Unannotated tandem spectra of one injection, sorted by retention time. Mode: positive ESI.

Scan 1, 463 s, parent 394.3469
184.075:100%;185.076:13%;245.222:9%;264.273:83%;292.166:6%;323.283:12%;323.330:6%;329.895:13%;331.814:9%;333.201:8%;351.792:10%;369.194:14%;372.199:13%;384.320:37%;392.359:8%

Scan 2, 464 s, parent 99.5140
88.999:17%;97.013:100%;98.007:27%

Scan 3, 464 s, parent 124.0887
123.056:10%;123.095:26%;124.038:24%;124.088:100%

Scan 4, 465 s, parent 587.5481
105.068:10%;184.077:8%;271.152:12%;307.902:6%;314.915:14%;346.094:7%;347.698:11%;349.157:7%;349.903:7%;363.941:12%;442.340:10%;464.329:10%;505.303:8%;559.789:5%;560.627:4%;570.090:7%;585.254:10%;585.414:7%;587.548:100%

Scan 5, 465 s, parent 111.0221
88.007:76%;97.016:67%;98.004:88%;98.964:72%;101.010:81%;102.142:27%;105.935:23%;109.025:100%

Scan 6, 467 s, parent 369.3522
87.055:8%;95.091:11%;111.121:6%;119.085:9%;141.127:9%;145.106:8%;147.113:14%;161.133:14%;175.146:6%;199.149:6%;201.153:7%;203.171:6%;207.219:8%;233.227:14%;236.257:6%;247.247:7%;257.237:18%;271.241:8%;291.159:8%;339.179:8%;367.333:35%;369.347:100%

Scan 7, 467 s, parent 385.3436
95.086:55%;113.063:37%;122.113:28%;123.086:20%;153.007:22%;159.113:22%;184.073:99%;187.149:17%;223.888:27%;361.815:5%;367.341:100%

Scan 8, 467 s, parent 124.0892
123.085:17%;123.120:27%;123.969:8%;124.086:100%;124.163:5%

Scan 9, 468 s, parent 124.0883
108.063:12%;124.087:100%

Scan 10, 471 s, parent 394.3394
95.088:16%;158.963:9%;166.061:9%;167.036:12%;177.010:9%;184.078:100%;185.081:8%;209.074:9%;264.271:24%;265.269:15%;299.928:9%;313.165:11%;323.211:6%;331.169:8%;340.365:9%;349.199:6%;357.049:7%;371.900:7%;384.326:13%;385.344:17%;385.841:12%;392.299:8%

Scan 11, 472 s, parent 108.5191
88.009:45%;98.097:5%;98.119:9%;99.513:65%;100.146:5%;108.517:100%

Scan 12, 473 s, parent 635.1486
210.087:24%;221.073:8%;257.971:17%;303.044:10%;308.901:12%;335.053:14%;335.190:16%;340.296:8%;347.122:11%;373.099:7%;375.096:17%;452.740:16%;488.385:9%;569.737:9%;570.997:10%;607.579:8%;609.806:13%;616.442:9%;631.615:13%;633.160:100%;633.374:8%;635.153:67%

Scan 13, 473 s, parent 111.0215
86.941:17%;88.004:60%;89.006:21%;97.008:30%;98.017:21%;98.963:25%;100.015:100%;100.072:5%;101.009:10%;106.015:98%;109.022:22%;111.019:18%

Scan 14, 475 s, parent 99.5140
88.007:100%;97.016:89%;98.009:97%

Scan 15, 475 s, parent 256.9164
95.018:66%;115.964:28%;177.163:27%;186.009:33%;196.132:15%;199.047:25%;202.864:22%;215.891:100%;216.884:19%;217.879:46%;233.903:27%;235.890:36%;239.038:25%;251.912:25%;252.915:39%

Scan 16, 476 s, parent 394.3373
184.077:100%;184.970:5%;191.025:42%;199.022:42%;236.231:22%;263.260:28%;264.264:48%;323.334:25%;335.168:31%;342.369:21%;349.834:14%;372.215:19%;385.336:26%;385.805:20%

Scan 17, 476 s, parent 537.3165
90.982:59%;171.985:65%;235.132:96%;256.261:100%;261.260:99%;266.221:83%;281.287:62%;282.279:88%;284.300:23%;306.148:73%;357.927:56%;363.159:47%;363.220:61%;369.187:50%;372.081:48%;376.726:48%;377.256:57%;393.322:55%;396.663:44%;398.379:68%;493.001:32%;535.498:69%

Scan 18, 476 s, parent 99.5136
89.005:19%;97.008:100%;98.008:65%

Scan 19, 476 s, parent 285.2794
97.065:7%;103.076:7%;111.082:9%;115.077:5%;115.967:8%;139.115:6%;162.907:6%;167.139:6%;187.177:6%;188.178:8%;192.869:11%;203.855:5%;217.873:5%;235.893:7%;243.889:10%;251.918:8%;261.888:12%;262.882:5%;263.898:5%;279.910:3%;280.892:7%;285.277:100%

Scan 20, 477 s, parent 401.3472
120.088:97%;131.092:68%;150.996:57%;157.094:62%;161.134:52%;183.101:66%;184.074:91%;191.141:62%;208.085:67%;216.085:91%;247.242:59%;281.233:59%;321.311:58%;324.206:63%;362.209:50%;367.087:52%;377.234:61%;379.000:53%;380.944:100%;385.320:76%;399.187:48%;399.226:52%

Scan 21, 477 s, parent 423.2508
84.087:21%;95.093:22%;141.022:25%;156.972:22%;171.002:22%;174.995:18%;176.993:19%;179.104:19%;184.078:23%;185.006:23%;187.026:18%;205.031:19%;215.061:18%;341.198:34%;359.207:49%;377.220:100%;379.224:26%;382.231:81%;395.234:69%;396.227:19%;397.222:24%;400.232:36%

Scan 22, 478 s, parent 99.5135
83.084:32%;88.015:3%;97.013:24%;99.514:100%

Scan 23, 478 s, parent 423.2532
126.982:29%;145.016:24%;155.035:24%;173.013:38%;176.988:25%;186.976:36%;189.982:28%;200.022:28%;213.056:25%;282.277:31%;341.193:80%;359.206:49%;360.204:36%;361.214:30%;377.215:59%;377.301:30%;378.344:37%;379.214:56%;395.220:47%;397.221:32%;400.235:100%;420.252:24%

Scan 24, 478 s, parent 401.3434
95.090:58%;184.074:100%;195.070:44%;231.045:30%;233.146:34%;249.124:32%;252.999:54%;254.838:26%;259.207:21%;293.129:38%;296.987:72%;342.202:40%;353.832:27%;369.190:31%;383.355:51%;384.337:21%;399.218:93%

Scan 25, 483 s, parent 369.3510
95.082:15%;101.060:9%;109.097:8%;147.066:8%;147.106:8%;151.151:13%;159.117:8%;159.128:7%;161.137:11%;163.150:12%;165.105:14%;165.169:10%;189.164:11%;193.198:8%;209.051:11%;215.183:13%;243.215:12%;245.221:9%;247.256:12%;254.110:8%;367.202:9%;369.352:100%

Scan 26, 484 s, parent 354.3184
97.049:6%;97.103:5%;99.034:5%;99.118:6%;101.043:6%;113.081:13%;121.070:9%;127.089:6%;131.087:6%;257.228:6%;293.266:5%;295.283:8%;313.294:44%;314.287:6%;314.352:5%;330.007:5%;331.304:100%;332.303:27%;333.305:10%;349.314:5%;350.326:6%;354.316:76%

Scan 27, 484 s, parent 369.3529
95.087:9%;96.088:7%;111.118:7%;112.129:8%;127.148:7%;129.054:12%;135.117:11%;137.071:8%;137.130:14%;149.131:7%;161.134:14%;163.147:7%;175.071:7%;179.182:7%;187.156:7%;229.195:15%;291.238:12%;295.187:7%;327.202:8%;343.818:7%;345.840:7%;369.353:100%

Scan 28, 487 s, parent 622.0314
227.925:2%;245.934:2%;246.922:3%;250.913:2%;269.936:2%;287.950:2%;290.927:4%;291.949:2%;292.925:2%;312.933:2%;351.966:2%;372.944:2%;393.965:2%;413.992:2%;415.968:4%;455.989:2%;475.988:3%;478.024:2%;479.015:2%;540.008:12%;558.019:3%;622.030:100%

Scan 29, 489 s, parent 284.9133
85.100:11%;174.862:26%;190.094:24%;202.868:18%;217.882:9%;226.876:35%;230.857:17%;238.998:19%;239.153:20%;243.889:23%;251.157:28%;252.094:20%;253.909:38%;261.897:100%;262.897:22%;263.885:20%;267.269:45%;279.900:59%;281.895:11%;283.290:19%

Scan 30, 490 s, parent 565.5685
199.082:11%;215.082:12%;228.970:3%;265.143:11%;281.295:16%;282.277:82%;299.301:13%;299.370:6%;309.322:10%;310.313:40%;311.313:28%;327.335:14%;400.256:13%;420.961:10%;507.450:10%;563.322:8%;563.396:14%;565.561:100%

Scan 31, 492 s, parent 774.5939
123.114:6%;149.050:8%;174.013:6%;184.074:100%;186.090:5%;233.185:6%;255.115:6%;307.146:4%;309.120:4%;371.099:5%;382.113:7%;384.332:6%;506.343:4%;583.592:6%;588.580:5%;589.079:4%;621.423:4%;630.633:5%;771.488:3%;772.575:6%;772.639:11%;774.604:21%

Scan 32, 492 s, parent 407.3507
124.994:14%;184.074:100%;224.982:13%;231.200:9%;250.157:12%;262.238:9%;264.271:54%;265.266:32%;277.139:16%;309.152:15%;350.347:12%;351.229:9%;354.193:13%;359.856:12%;391.346:10%;398.353:13%

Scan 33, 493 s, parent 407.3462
124.999:23%;149.021:18%;158.955:20%;163.011:25%;169.011:20%;184.076:67%;185.081:19%;262.253:30%;264.270:100%;265.271:40%;323.261:5%;381.892:14%

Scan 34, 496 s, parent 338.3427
87.047:75%;142.146:59%;257.095:44%;268.124:53%;303.300:58%;321.314:100%;322.313:59%

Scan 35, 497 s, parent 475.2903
157.002:10%;195.065:15%;251.046:72%;269.063:11%;278.043:10%;301.141:10%;307.105:30%;308.115:22%;311.249:9%;313.979:14%;317.122:16%;342.190:8%;363.176:50%;364.174:10%;365.164:18%;405.303:5%;419.230:100%;420.233:19%;433.889:11%;437.254:14%;448.168:11%;473.169:11%

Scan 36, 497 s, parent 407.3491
123.048:20%;184.074:100%;184.098:23%;185.134:17%;186.077:19%;263.255:17%;265.270:20%;317.166:18%;333.202:17%

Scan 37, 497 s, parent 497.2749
125.082:100%;242.989:51%;253.110:87%;281.119:97%;370.882:35%;396.371:81%;435.373:35%;449.789:33%;451.870:45%;491.762:34%;495.234:40%

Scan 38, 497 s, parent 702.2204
223.067:72%;225.041:27%;266.997:24%;281.055:22%;285.008:14%;286.010:14%;297.078:66%;298.083:18%;299.064:70%;300.070:18%;355.067:96%;356.075:17%;357.066:18%;359.029:48%;371.105:100%;372.100:38%;373.092:39%;429.088:35%;430.091:13%;431.087:21%;445.128:70%;446.120:18%

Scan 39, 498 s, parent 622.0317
212.918:3%;227.928:3%;245.939:2%;267.938:2%;269.939:6%;287.963:4%;289.939:7%;290.936:3%;331.977:3%;351.972:2%;363.313:3%;373.969:2%;393.962:5%;395.954:2%;413.976:2%;415.974:4%;455.996:3%;477.991:8%;540.008:14%;541.003:3%;558.004:3%;622.032:100%

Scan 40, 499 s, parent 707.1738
223.063:13%;225.061:12%;250.969:6%;251.133:5%;274.148:7%;299.084:6%;355.074:8%;356.062:5%;357.070:6%;359.033:6%;361.033:6%;371.104:12%;372.102:16%;373.099:13%;374.106:7%;408.290:5%;448.108:12%;449.121:7%;450.156:5%;555.375:5%;671.530:5%;707.167:100%

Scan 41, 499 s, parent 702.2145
223.063:38%;224.062:9%;226.046:11%;267.004:12%;281.053:19%;285.003:25%;297.086:15%;299.065:23%;300.057:22%;355.073:46%;356.069:28%;359.028:15%;360.032:13%;371.101:100%;372.096:22%;373.098:18%;429.090:26%;431.092:9%;445.119:55%;446.119:17%;447.111:11%;448.104:9%

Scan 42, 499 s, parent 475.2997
153.002:12%;236.125:11%;251.048:26%;269.941:12%;304.214:12%;307.108:66%;309.118:8%;363.175:62%;364.119:8%;364.174:8%;381.171:14%;384.170:9%;407.939:8%;417.266:14%;419.239:47%;420.239:15%;433.969:10%;453.970:12%;473.266:13%;473.315:9%;473.389:11%;475.293:100%

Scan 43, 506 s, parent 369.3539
125.135:44%;137.066:77%;147.115:100%;159.120:33%;161.131:35%;201.173:43%;202.178:70%;203.051:45%;215.173:56%;233.138:43%;233.236:98%;259.249:84%;260.256:56%;274.253:61%;285.859:36%;288.275:27%;307.141:22%;324.158:64%;367.208:26%;367.330:54%;367.366:54%

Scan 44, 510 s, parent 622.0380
208.974:14%;227.927:17%;246.927:15%;248.925:22%;252.937:16%;274.946:14%;288.929:19%;290.932:23%;291.927:17%;292.927:18%;332.937:18%;393.976:24%;415.978:23%;419.238:15%;455.985:29%;457.978:25%;477.989:44%;478.977:13%;540.002:100%;541.025:29%;558.003:36%;620.374:14%

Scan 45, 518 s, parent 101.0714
91.503:19%;101.073:100%

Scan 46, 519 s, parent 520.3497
126.064:64%;188.088:49%;197.041:94%;281.282:82%;282.299:42%;283.795:41%;284.296:73%;291.826:14%;299.074:42%;348.133:55%;351.215:32%;364.167:52%;379.302:55%;419.235:43%;435.313:100%;460.301:43%;475.280:47%;476.307:33%;504.374:69%

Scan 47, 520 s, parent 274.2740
106.086:52%;257.264:100%

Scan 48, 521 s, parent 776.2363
184.075:17%;223.063:26%;225.046:14%;267.000:18%;281.054:16%;285.009:26%;297.082:23%;299.061:39%;355.073:41%;356.069:21%;357.068:12%;359.026:18%;371.102:100%;372.101:37%;373.095:19%;429.080:18%;445.118:56%;446.121:30%;447.112:19%;503.110:36%;774.609:14%;776.239:21%

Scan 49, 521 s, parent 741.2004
149.048:33%;167.057:31%;173.133:29%;184.074:34%;207.030:43%;265.025:40%;266.018:36%;283.029:30%;284.033:30%;299.064:81%;300.056:100%;316.111:29%;317.222:35%;343.010:29%;346.961:46%;359.028:41%;415.032:60%;429.089:48%;503.114:68%;505.104:33%;522.130:38%;725.150:30%

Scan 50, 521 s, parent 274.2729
212.247:25%;215.082:11%;219.103:19%;274.271:100%

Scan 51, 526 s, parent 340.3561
88.075:78%;128.114:36%;147.016:100%;183.070:93%;193.083:50%;197.162:55%;261.168:91%;321.273:57%;321.321:60%;323.245:61%;338.209:70%

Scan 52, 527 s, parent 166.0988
85.041:44%;120.065:41%;120.084:53%;124.090:70%;166.097:100%

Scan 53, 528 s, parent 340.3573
158.110:8%;227.075:9%;240.231:11%;252.136:2%;301.047:8%;323.085:8%;334.046:12%;338.160:9%;338.349:14%;340.356:100%

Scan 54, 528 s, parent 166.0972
120.081:23%;124.081:28%;124.117:24%;125.083:32%;164.105:24%;166.095:100%

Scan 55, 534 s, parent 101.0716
99.255:20%;101.068:100%

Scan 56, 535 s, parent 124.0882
83.064:4%;124.088:100%

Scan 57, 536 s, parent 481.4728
123.041:6%;198.157:6%;198.177:4%;225.231:6%;226.218:45%;227.212:6%;227.230:5%;243.246:11%;251.139:4%;254.246:4%;255.242:6%;281.271:5%;281.297:13%;282.277:42%;283.289:9%;298.913:4%;299.301:16%;300.304:7%;325.150:5%;479.175:4%;479.255:4%;481.468:100%

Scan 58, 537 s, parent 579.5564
280.260:32%;282.285:46%;295.276:33%;296.259:40%;298.354:27%;299.280:26%;299.305:17%;309.325:30%;310.314:51%;311.304:19%;323.317:17%;327.352:26%;341.313:21%;352.181:18%;421.787:16%;451.277:18%;513.234:22%;537.547:16%;541.426:19%;563.570:47%;564.555:19%;579.556:100%

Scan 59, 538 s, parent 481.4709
198.185:100%;199.194:18%;226.210:31%;227.221:15%;243.232:20%;275.082:28%;281.294:25%;282.286:51%;283.277:15%;284.292:26%;299.299:25%;300.310:16%;309.318:25%;310.305:25%;327.323:10%;328.326:11%;351.266:26%;355.072:14%;363.258:13%;381.249:12%;478.682:13%;479.226:34%

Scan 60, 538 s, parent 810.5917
117.089:4%;146.983:6%;166.065:3%;184.073:100%;185.075:4%;261.226:4%;262.251:4%;493.379:3%;565.533:4%;660.460:5%;738.503:3%

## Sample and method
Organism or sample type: Homo sapiens
Acquired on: maXis
Preparation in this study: Extraction followed a lab SOP for saliva extraction; LC-MS/MS on a maXis instrument.
Study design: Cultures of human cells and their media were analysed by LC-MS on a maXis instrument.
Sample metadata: method: maXis; material: cell culture
Dataset: Human cell cultures
